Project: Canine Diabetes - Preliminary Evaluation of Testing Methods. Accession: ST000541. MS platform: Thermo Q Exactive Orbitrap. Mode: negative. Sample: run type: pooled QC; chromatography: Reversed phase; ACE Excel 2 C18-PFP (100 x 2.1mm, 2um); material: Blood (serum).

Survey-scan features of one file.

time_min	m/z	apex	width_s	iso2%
0.65	767.355	1.1e5	1	-
0.65	899.818	9.6e4	2	-
0.66	96.960	4.8e5	1	-
0.66	254.917	3.1e5	1	-
0.66	782.830	2.7e5	1	-
0.66	164.947	2.6e5	1	-
0.66	113.981	1.5e5	2	-
0.66	918.801	1.2e5	2	-
0.66	486.869	1.0e5	1	-
0.66	646.857	5.5e5	1	-
0.66	580.867	4.1e5	1	-
0.66	304.904	3.7e5	1	-
0.66	714.843	3.4e5	1	40
0.66	528.853	2.6e5	1	-
0.66	164.957	1.9e5	1	-
0.66	772.798	1.6e5	1	-
0.66	610.818	1.4e5	1	-
0.66	280.908	1.1e5	1	-
0.66	444.891	7.5e5	1	-
0.66	502.850	6.2e5	1	-
0.66	324.890	5.1e5	1	-
0.66	512.879	4.9e5	1	-
0.66	584.815	4.4e5	1	-
0.66	586.812	3.5e5	1	-
0.66	392.878	3.5e5	1	-
0.66	460.866	3.5e5	1	-
0.66	638.825	2.8e5	1	-
0.66	626.798	2.7e5	1	-
0.66	352.912	2.5e5	1	-
0.66	236.916	2.5e5	1	-
0.66	148.944	2.4e5	1	-
0.66	368.891	1.5e5	1	-
0.66	300.902	1.0e5	1	-
0.67	434.862	7.7e5	1	-
0.67	314.861	7.1e5	1	-
0.67	380.851	6.8e5	1	-
0.67	490.824	6.3e5	1	-
0.67	492.821	5.8e5	1	-
0.67	300.884	5.3e5	1	-
0.67	448.840	5.0e5	1	-
0.67	382.849	4.8e5	1	-
0.67	550.780	4.4e5	1	-
0.67	450.837	4.3e5	1	-
0.67	560.809	4.0e5	1	-
0.67	506.798	4.0e5	1	-
0.67	440.808	3.9e5	1	-
0.67	508.795	3.7e5	1	-
0.67	618.766	3.5e5	1	-
0.67	256.903	3.4e5	1	-
0.67	566.754	3.2e5	1	-
0.67	548.782	3.2e5	1	-
0.67	426.829	2.7e5	1	-
0.67	494.817	2.1e5	1	-
0.67	284.925	2.0e5	1	-
0.67	232.915	1.5e5	1	-
0.67	154.928	1.0e5	1	-
0.67	412.808	6.8e5	1	-
0.67	232.897	6.3e5	3	-
0.67	482.792	6.3e5	1	-
0.67	358.843	5.7e5	1	-
0.67	216.937	4.8e5	1	-
0.67	480.796	4.7e5	1	-
0.67	438.811	4.5e5	1	-
0.67	498.766	4.4e5	1	-
0.67	540.751	3.9e5	1	-
0.67	598.708	3.9e5	1	-
0.67	164.927	3.5e5	2	-
0.67	614.683	3.4e5	1	-
0.67	608.737	3.1e5	1	-
0.67	556.725	3.1e5	1	-
0.67	496.769	3.0e5	1	-
0.67	484.789	2.9e5	1	-
0.67	542.748	2.6e5	1	-
0.67	558.723	2.2e5	1	-
0.67	600.707	2.1e5	1	-
0.67	538.754	2.1e5	1	-
0.67	500.764	1.9e5	1	-
0.67	630.658	1.8e5	2	-
0.67	656.666	1.5e5	2	-
0.67	682.671	1.4e5	1	-
0.67	456.782	1.3e5	1	-
0.67	476.757	1.3e5	2	-
0.67	596.712	1.3e5	1	-
0.67	612.686	1.3e5	1	-
0.67	102.983	1.1e5	1	-
0.67	472.763	6.6e5	1	-
0.67	430.779	5.3e5	3	-
0.67	148.950	5.0e5	1	-
0.67	470.767	4.3e5	1	-
0.67	416.801	4.2e5	1	-
0.67	490.735	4.1e5	2	-
0.67	474.760	4.0e5	2	-
0.67	530.721	3.9e5	1	-
0.67	590.678	3.3e5	1	-
0.67	532.719	3.0e5	2	-
0.67	588.678	3.0e5	2	-
0.67	432.776	2.8e5	3	-
0.67	150.947	2.8e5	1	-
0.67	616.681	2.4e5	1	-
0.67	608.650	2.3e5	2	-
0.67	528.724	2.0e5	1	-
0.67	554.727	1.7e5	2	-
0.67	672.643	1.6e5	1	-
0.67	646.637	1.6e5	2	-
0.67	632.655	1.5e5	2	-
0.67	154.898	1.4e5	2	-
0.67	674.639	1.4e5	2	-
0.67	592.674	1.3e5	1	-
0.67	586.683	1.2e5	1	-
0.67	534.716	1.1e5	1	-
0.67	166.925	1.1e5	1	-
0.67	156.895	1.0e5	1	-
0.68	404.776	8.0e5	2	-
0.68	462.735	7.1e5	2	-
0.68	452.706	7.0e5	3	-
0.68	406.773	6.6e5	2	-
0.68	464.732	5.2e5	2	-
0.68	606.652	4.8e5	2	-
0.68	402.779	4.7e5	2	-
0.68	604.653	4.4e5	2	-
0.68	598.620	4.2e5	2	-
0.68	578.650	4.0e5	2	-
0.68	580.648	3.9e5	2	-
0.68	548.694	3.8e5	2	-
0.68	522.690	3.6e5	2	-
0.68	460.738	3.5e5	2	-
0.68	520.692	3.5e5	2	-
0.68	546.696	3.4e5	2	-
0.68	568.621	2.9e5	2	-
0.68	138.921	2.6e5	1	-
0.68	159.979	2.6e5	1	-
0.68	466.728	2.5e5	2	-
0.68	582.646	2.1e5	2	-
0.68	408.769	2.1e5	2	-
0.68	140.918	1.9e5	1	-
0.68	524.687	1.9e5	2	-
0.68	350.811	1.9e5	2	-
0.68	550.690	1.7e5	2	-
0.68	592.628	1.6e5	2	-
0.68	518.694	1.6e5	2	-
0.68	662.614	1.4e5	2	-
0.68	508.665	1.4e5	2	-
0.68	576.653	1.2e5	2	-
0.68	492.732	1.2e5	2	-
0.68	854.460	1.1e5	2	-
0.68	792.425	1.1e5	1	-
0.68	394.747	7.2e5	3	-
0.68	454.703	6.9e5	3	-
0.68	596.623	6.0e5	2	-
0.68	396.744	5.9e5	3	-
0.68	418.753	4.7e5	2	-
0.68	340.782	4.4e5	2	-
0.68	164.909	4.3e5	3	-
0.68	570.618	4.2e5	2	-
0.68	456.700	4.1e5	2	-
0.68	392.750	4.0e5	3	-
0.68	526.638	3.6e5	3	-
0.68	482.703	3.4e5	2	-
0.68	510.662	3.2e5	2	-
0.68	572.616	2.8e5	2	-
0.68	590.589	2.7e5	2	-
0.68	398.741	2.5e5	3	-
0.68	514.658	2.2e5	3	-
0.68	664.611	2.2e5	2	-
0.68	836.400	2.1e5	2	-
0.68	846.428	1.9e5	2	-
0.68	680.585	1.8e5	2	-
0.68	544.698	1.8e5	2	-
0.68	602.656	1.7e5	2	-
0.68	648.633	1.6e5	2	-
0.68	524.641	1.5e5	2	-
0.68	856.455	1.4e5	2	-
0.68	458.697	1.3e5	1	-
0.68	688.528	1.3e5	1	-
0.68	678.589	1.0e5	2	-
0.68	214.837	6.5e5	3	-
0.68	450.709	2.9e5	3	-
0.68	818.429	2.0e5	2	-
0.68	662.523	1.5e5	2	-
0.68	652.584	1.3e5	2	-
0.68	702.510	1.3e5	2	-
0.68	582.600	1.2e5	2	-
0.68	574.614	1.1e5	1	-
0.68	738.543	1.1e5	2	-
0.68	692.484	1.0e5	1	-
0.68	490.645	9.8e4	1	-
0.69	468.680	8.0e5	2	-
0.69	512.660	3.7e5	2	-
0.69	466.682	3.4e5	2	-
0.69	820.426	2.2e5	2	-
0.69	646.549	2.0e5	2	-
0.69	430.689	1.7e5	2	-
0.69	794.421	1.4e5	3	-
0.69	714.534	1.1e5	2	-
0.69	550.645	9.9e4	1	-
0.69	238.842	7.2e5	2	-
0.69	412.718	7.0e5	3	-
0.69	586.594	6.6e5	2	-
0.69	298.798	6.6e5	2	-
0.69	602.569	5.9e5	2	-
0.69	486.651	5.6e5	2	-
0.69	584.596	4.9e5	2	-
0.69	588.591	4.8e5	2	-
0.69	528.635	4.6e5	2	-
0.69	594.625	4.6e5	2	-
0.69	484.654	4.5e5	2	-
0.69	472.674	4.2e5	2	-
0.69	600.571	4.1e5	2	-
0.69	408.724	4.0e5	3	-
0.69	604.566	3.9e5	2	-
0.69	356.757	3.7e5	2	-
0.69	496.680	3.6e5	2	-
0.69	488.649	3.4e5	2	-
0.69	414.715	3.2e5	3	-
0.69	530.633	3.1e5	2	-
0.69	618.543	3.0e5	2	-
0.69	240.793	2.7e5	3	-
0.69	424.698	2.6e5	2	-
0.69	356.711	2.6e5	2	-
0.69	654.580	2.2e5	2	-
0.69	546.607	2.1e5	2	-
0.69	834.402	2.0e5	2	-
0.69	244.788	2.0e5	3	-
0.69	852.374	1.9e5	2	-
0.69	474.671	1.9e5	2	-
0.69	372.730	1.8e5	2	-
0.69	844.429	1.8e5	2	-
0.69	314.772	1.6e5	2	-
0.69	556.636	1.6e5	2	-
0.69	828.454	1.6e5	2	-
0.69	862.403	1.5e5	2	-
0.69	830.452	1.5e5	2	-
0.69	678.499	1.5e5	2	-
0.69	608.604	1.4e5	1	-
0.69	600.618	1.3e5	2	-
0.69	864.399	1.3e5	2	-
0.69	850.374	1.3e5	2	-
0.69	718.485	1.2e5	2	-
0.69	612.507	1.2e5	2	-
0.69	860.403	1.2e5	2	-
0.69	668.558	1.1e5	2	-
0.69	676.504	1.1e5	2	-
0.69	416.712	9.7e4	2	-
0.69	302.746	8.0e5	3	-
0.69	420.750	7.4e5	2	-
0.69	480.706	6.9e5	2	-
0.69	368.736	6.8e5	2	-
0.69	364.788	6.2e5	2	-
0.69	298.752	6.1e5	3	-
0.69	422.747	5.9e5	2	-
0.69	612.598	5.3e5	2	-
0.69	494.683	5.0e5	2	-
0.69	370.733	4.5e5	2	-
0.69	538.665	4.4e5	2	-
0.69	610.599	4.3e5	2	-
0.69	426.695	4.3e5	2	-
0.69	428.692	4.2e5	2	-
0.69	242.790	4.2e5	3	-
0.69	476.712	3.8e5	2	-
0.69	366.739	3.8e5	2	-
0.69	554.639	3.2e5	2	-
0.69	544.610	3.1e5	2	-
0.69	380.762	3.1e5	2	-
0.69	250.822	3.1e5	2	-
0.69	614.596	3.0e5	2	-
0.69	438.721	2.8e5	2	-
0.69	304.743	2.8e5	3	-
0.69	434.727	2.5e5	2	-
0.69	492.685	2.5e5	2	-
0.69	610.512	2.4e5	2	-
0.69	670.556	2.3e5	2	-
0.69	638.604	2.3e5	2	-
0.69	424.744	2.2e5	2	-
0.69	630.572	2.2e5	2	-
0.69	482.657	2.1e5	2	-
0.69	660.525	2.1e5	2	-
0.69	616.544	2.1e5	2	-
0.69	606.563	1.9e5	2	-
0.69	534.670	1.9e5	2	-
0.69	656.578	1.8e5	2	-
0.69	838.398	1.8e5	2	-
0.69	686.533	1.7e5	2	-
0.69	636.606	1.6e5	2	-
0.69	854.370	1.6e5	2	-
0.69	672.553	1.6e5	2	-
0.69	704.504	1.5e5	2	-
0.69	712.541	1.5e5	2	-
0.69	822.427	1.5e5	1	-
0.69	598.574	1.5e5	2	-
0.69	316.723	1.2e5	2	-
0.69	142.012	1.2e5	1	-
0.69	696.560	1.2e5	2	-
0.69	730.511	9.7e4	2	-
0.70	306.830	7.9e5	2	-
0.70	308.781	7.3e5	2	-
0.70	372.820	6.4e5	3	-
0.70	312.775	5.5e5	2	-
0.70	488.737	5.3e5	3	-
0.70	378.765	4.6e5	2	-
0.70	436.724	4.2e5	2	-
0.70	536.667	4.1e5	3	-
0.70	428.782	3.8e5	3	-
0.70	376.768	3.5e5	2	-
0.70	486.741	3.4e5	2	-
0.70	252.819	3.4e5	2	-
0.70	504.712	3.3e5	2	-
0.70	622.626	3.3e5	2	-
0.70	628.574	3.1e5	2	-
0.70	552.641	2.9e5	2	-
0.70	620.543	2.8e5	2	-
0.70	374.817	2.7e5	3	-
0.70	446.753	2.7e5	2	-
0.70	542.612	2.5e5	2	-
0.70	562.669	2.3e5	2	-
0.70	506.709	2.3e5	2	-
0.70	564.668	2.3e5	2	-
0.70	498.678	2.1e5	2	-
0.70	540.661	2.1e5	2	-
0.70	322.804	2.1e5	2	-
0.70	644.550	1.9e5	2	-
0.70	444.756	1.9e5	1	-
0.70	626.574	1.8e5	2	-
0.70	254.816	1.8e5	2	-
0.70	624.624	1.7e5	2	-
0.70	572.698	1.7e5	2	-
0.70	560.673	1.6e5	2	-
0.70	448.751	1.4e5	1	-
0.70	308.827	1.4e5	2	-
0.70	616.592	1.2e5	2	-
0.70	490.599	1.1e5	2	-
0.70	318.720	9.9e4	1	-
0.70	370.823	6.0e5	3	-
0.70	320.806	4.5e5	2	-
0.70	318.809	4.3e5	2	-
0.70	176.889	3.6e5	3	-
0.70	620.629	2.8e5	2	-
0.70	290.037	2.6e5	1	-
0.70	186.918	2.3e5	3	-
0.70	260.851	2.2e5	1	-
0.70	388.794	2.1e5	2	-
0.70	199.034	2.1e5	1	-
0.70	386.797	2.0e5	2	-
0.70	248.871	1.8e5	2	-
0.70	502.715	1.8e5	2	-
0.70	514.740	1.6e5	2	-
0.70	440.718	1.3e5	2	-
0.70	330.836	1.1e5	1	-
0.70	240.840	1.1e5	1	-
0.70	191.995	7.4e5	1	-
0.70	236.065	2.0e5	1	-
0.70	156.976	1.7e5	1	-
0.70	606.516	1.3e5	2	-
0.70	642.555	1.2e5	2	-
0.70	574.696	1.1e5	1	-
0.71	161.994	4.4e5	2	-
0.71	608.513	2.2e5	2	-
0.71	163.991	1.7e5	1	-
0.71	152.047	1.3e5	1	-
0.71	149.046	7.5e5	1	-
0.71	334.126	5.9e5	1	-
0.71	594.537	4.9e5	3	-
0.71	590.541	4.2e5	2	-
0.71	826.369	3.6e5	2	-
0.71	828.368	3.3e5	1	-
0.71	74.024	3.2e5	1	-
0.71	812.395	3.1e5	1	-
0.71	810.395	2.8e5	3	-
0.71	842.345	2.7e5	1	-
0.71	830.367	2.6e5	1	-
0.71	634.523	2.3e5	1	-
0.71	348.141	2.2e5	1	-
0.71	846.341	1.9e5	2	-
0.71	434.638	1.4e5	1	-
0.71	578.562	8.0e5	1	-
0.71	458.651	7.8e5	1	-
0.71	444.674	7.6e5	1	-
0.71	516.609	7.2e5	1	-
0.71	442.677	6.8e5	1	-
0.71	502.632	6.6e5	1	-
0.71	520.603	6.1e5	1	-
0.71	462.645	6.1e5	1	-
0.71	404.686	6.0e5	1	-
0.71	138.875	6.0e5	2	-
0.71	574.568	5.8e5	1	-
0.71	592.540	5.5e5	3	-
0.71	560.590	5.4e5	1	-
0.71	388.712	5.4e5	1	-
0.71	136.878	5.3e5	2	-
0.71	358.708	5.2e5	3	-
0.71	500.635	5.2e5	1	-
0.71	476.622	5.2e5	2	-
0.71	446.670	5.0e5	1	-
0.71	580.558	4.9e5	1	-
0.71	504.629	4.9e5	1	-
0.71	398.695	4.7e5	1	-
0.71	382.721	4.6e5	1	-
0.71	534.580	4.6e5	1	-
0.71	474.625	4.5e5	1	-
0.71	478.619	4.5e5	2	-
0.71	562.587	4.2e5	1	-
